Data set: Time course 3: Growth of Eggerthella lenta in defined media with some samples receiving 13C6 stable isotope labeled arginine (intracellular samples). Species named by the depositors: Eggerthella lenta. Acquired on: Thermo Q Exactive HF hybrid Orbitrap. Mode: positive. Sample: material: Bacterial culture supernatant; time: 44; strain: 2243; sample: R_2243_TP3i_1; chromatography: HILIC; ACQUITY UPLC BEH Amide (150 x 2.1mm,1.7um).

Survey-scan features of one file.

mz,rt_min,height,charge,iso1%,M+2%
392.0369,8.61,1.2e5,-,-,-
273.1560,8.61,1.0e5,-,-,-
257.9466,8.61,8.2e4,-,-,-
391.0291,8.61,7.2e4,-,-,-
414.0187,8.61,7.1e4,-,-,-
223.0755,8.61,6.7e4,-,-,-
217.0979,8.61,6.7e4,-,-,-
267.0124,8.61,6.5e4,-,-,-
196.1874,8.61,5.8e4,-,-,-
394.0371,8.61,5.7e4,-,-,-
199.0696,8.61,5.3e4,-,-,-
233.1219,8.61,5.0e4,-,-,-
134.0813,8.61,4.8e4,-,-,-
190.1186,8.62,1.3e5,-,-,-
215.1045,8.62,1.2e5,-,-,-
279.9281,8.62,7.2e4,-,-,-
198.1955,8.62,6.6e4,-,-,-
550.9988,8.62,6.3e4,-,-,-
277.0386,8.62,5.7e4,-,-,-
200.0746,8.62,5.5e4,-,-,-
365.1060,8.62,4.5e4,-,-,-
231.1030,8.63,6.6e4,-,-,-
196.1613,8.64,2.0e5,-,-,-
214.1157,8.64,1.3e5,-,-,-
73.0762,8.64,1.3e5,-,-,-
165.0638,8.64,4.3e4,-,-,-
494.8127,8.64,4.2e4,-,-,-
214.0299,8.65,2.6e5,-,-,-
263.1357,8.65,8.9e4,-,-,-
227.9569,8.66,1.3e5,-,-,-
142.9482,8.66,7.6e4,-,-,-
196.1561,8.66,7.0e4,-,-,-
74.0990,8.66,5.7e4,-,-,-
136.0217,8.66,5.3e4,-,-,-
118.0673,8.66,5.0e4,-,-,-
198.1769,8.67,2.4e5,-,-,-
255.1709,8.68,2.1e5,1,19,-
307.0224,8.68,7.6e4,-,-,-
214.0535,8.68,7.3e4,-,-,-
196.2209,8.68,6.8e4,-,-,-
214.1297,8.68,5.8e4,-,-,-
203.1399,8.68,5.3e4,-,-,-
231.1458,8.69,1.2e5,-,-,-
170.0426,8.70,5.3e5,-,-,-
192.0244,8.70,3.6e5,-,-,-
349.0334,8.70,3.5e5,-,-,-
371.0152,8.70,2.4e5,-,-,-
339.0780,8.70,9.9e4,-,-,-
351.0336,8.70,6.9e4,-,-,-
373.0155,8.70,4.7e4,-,-,-
243.0063,8.71,1.2e5,-,-,-
200.1917,8.71,9.1e4,-,-,-
196.1835,8.71,8.6e4,-,-,-
231.1302,8.71,7.1e4,-,-,-
60.0559,8.71,6.6e4,-,-,-
131.0341,8.71,5.8e4,-,-,-
253.1549,8.72,3.7e5,1,17,-
220.0670,8.72,2.4e5,-,-,-
196.1806,8.72,1.9e5,-,-,-
196.1536,8.72,7.9e4,-,-,-
140.9959,8.72,7.4e4,-,-,-
152.0476,8.72,7.4e4,-,-,-
584.3575,8.72,7.0e4,-,-,-
214.2037,8.72,5.1e4,-,-,-
70.0652,8.73,6.8e5,-,-,-
374.1851,8.73,3.1e5,-,-,-
198.1769,8.73,2.4e5,-,-,-
214.1420,8.73,7.7e4,-,-,-
148.1122,8.73,4.7e4,-,-,-
77.0390,8.74,7.4e5,-,-,-
214.1470,8.74,3.5e5,-,-,-
75.0999,8.74,3.5e5,-,-,-
214.0670,8.74,3.0e5,-,-,-
405.1186,8.74,3.0e5,-,-,-
214.1227,8.74,9.0e4,-,-,-
228.1053,8.74,6.4e4,-,-,-
176.7611,8.75,3.1e5,-,-,-
175.4490,8.75,2.8e5,-,-,-
175.4446,8.75,1.5e5,-,-,-
96.0445,8.75,1.5e5,-,-,-
176.7654,8.75,1.5e5,-,-,-
217.0978,8.75,9.3e4,-,-,-
582.2153,8.75,5.7e4,-,-,-
86.0602,8.76,3.3e5,-,-,-
97.0762,8.76,2.2e5,-,-,-
98.0601,8.76,1.8e5,-,-,-
87.7983,8.76,1.6e5,-,-,-
182.1234,8.76,1.3e5,-,-,-
159.6413,8.76,1.2e5,-,-,-
170.0967,8.76,1.1e5,-,-,-
158.5142,8.76,1.1e5,-,-,-
172.1528,8.76,9.2e4,-,-,-
102.0792,8.76,8.5e4,-,-,-
131.1057,8.76,8.4e4,-,-,-
141.0660,8.77,5.2e5,-,-,-
87.8000,8.77,1.2e5,-,-,-
78.0422,8.77,6.1e4,-,-,-
104.8875,8.77,5.5e4,-,-,-
126.0552,8.77,5.1e4,-,-,-
142.0500,8.78,1.3e5,-,-,-
131.0817,8.78,1.2e5,-,-,-
74.0240,8.78,9.4e4,-,-,-
95.0605,8.78,6.4e4,-,-,-
136.0217,8.80,5.6e4,-,-,-
580.2140,8.81,1.9e5,-,-,-
205.1186,8.81,9.8e4,-,-,-
213.2077,8.81,9.1e4,-,-,-
602.1958,8.81,8.8e4,-,-,-
228.2317,8.81,6.3e4,-,-,-
198.1237,8.81,4.4e4,-,-,-
214.9774,8.82,9.6e4,-,-,-
114.1027,8.83,3.9e5,-,-,-
214.1497,8.83,2.4e5,-,-,-
132.1264,8.83,8.6e4,-,-,-
203.1395,8.84,2.8e5,-,-,-
249.1191,8.84,8.3e4,-,-,-
372.1702,8.84,7.1e4,-,-,-
406.1214,8.84,5.6e4,-,-,-
218.1536,8.84,5.0e4,-,-,-
143.1179,8.84,4.5e4,-,-,-
462.1474,8.84,4.3e4,-,-,-
210.1850,8.84,4.3e4,-,-,-
214.1054,8.85,4.4e5,-,-,-
214.0341,8.85,3.1e5,-,-,-
199.0823,8.85,1.2e5,-,-,-
395.1629,8.85,1.0e5,-,-,-
152.0475,8.85,8.4e4,-,-,-
427.1002,8.85,8.2e4,-,-,-
119.0856,8.85,7.6e4,-,-,-
404.1102,8.85,7.6e4,-,-,-
77.0389,8.86,7.3e5,-,-,-
95.0493,8.86,2.9e5,1,10,-
271.0492,8.86,2.0e5,-,-,-
130.1592,8.86,7.3e4,-,-,-
230.0225,8.86,6.2e4,-,-,-
540.2018,8.87,5.6e5,1,19,-
90.0551,8.87,4.5e5,-,-,-
139.1231,8.87,2.5e5,-,-,-
175.1192,8.87,2.0e5,-,-,-
196.1805,8.87,1.9e5,-,-,-
196.1784,8.87,1.8e5,-,-,-
106.0864,8.87,1.1e5,-,-,-
518.2198,8.87,9.6e4,-,-,-
231.1301,8.87,6.9e4,-,-,-
134.1177,8.87,6.0e4,-,-,-
127.0868,8.87,5.7e4,-,-,-
170.1290,8.87,5.2e4,-,-,-
214.1090,8.88,3.4e5,-,-,-
114.0915,8.88,3.4e5,-,-,-
214.0672,8.88,2.4e5,-,-,-
88.0758,8.88,2.2e5,-,-,-
102.1279,8.88,2.1e5,-,-,-
360.1503,8.88,2.1e5,-,-,-
343.1239,8.88,2.1e5,-,-,-
214.1158,8.88,1.9e5,-,-,-
381.0797,8.88,1.8e5,-,-,-
707.2222,8.88,1.1e5,-,-,-
388.1820,8.88,1.1e5,-,-,-
325.1133,8.88,1.0e5,-,-,-
163.0602,8.88,9.4e4,-,-,-
84.0445,8.88,8.3e4,-,-,-
196.1875,8.88,6.2e4,-,-,-
562.1832,8.88,4.3e4,-,-,-
196.1532,8.89,8.3e4,-,-,-
170.0275,8.90,6.4e4,-,-,-
143.9592,8.90,6.4e4,-,-,-
60.0567,8.90,6.0e4,-,-,-
167.1544,8.90,5.3e4,-,-,-
562.3440,8.90,5.0e4,-,-,-
139.0503,8.90,4.5e4,-,-,-
203.1504,8.91,4.7e5,1,8,-
120.1036,8.91,3.1e5,-,-,-
220.0668,8.91,2.2e5,-,-,-
106.0500,8.91,1.7e5,-,-,-
122.0813,8.91,1.1e5,-,-,-
214.1224,8.91,8.0e4,-,-,-
200.0746,8.91,6.2e4,-,-,-
118.0675,8.91,5.3e4,-,-,-
195.1229,8.91,5.2e4,-,-,-
133.0319,8.91,4.8e4,-,-,-
215.1050,8.92,1.0e5,-,-,-
298.0099,8.92,8.4e4,-,-,-
214.1270,8.92,5.6e4,-,-,-
60.0446,8.96,3.8e5,-,-,-
159.9694,8.96,1.3e5,-,-,-
214.1193,8.96,1.1e5,-,-,-
197.1682,8.96,1.0e5,-,-,-
223.9882,8.96,7.7e4,-,-,-
233.1220,8.96,6.6e4,-,-,-
88.1121,8.96,6.3e4,-,-,-
87.0918,8.97,7.7e5,-,-,-
103.1231,8.97,7.6e5,1,6,-
75.0999,8.97,3.1e5,-,-,-
214.1273,8.97,6.0e4,-,-,-
540.3321,8.97,4.5e4,-,-,-
106.0500,8.98,1.6e5,-,-,-
349.9821,8.98,4.9e4,-,-,-
87.0917,8.99,7.4e5,-,-,-
95.0493,8.99,2.8e5,-,-,-
125.0711,8.99,9.0e4,-,-,-
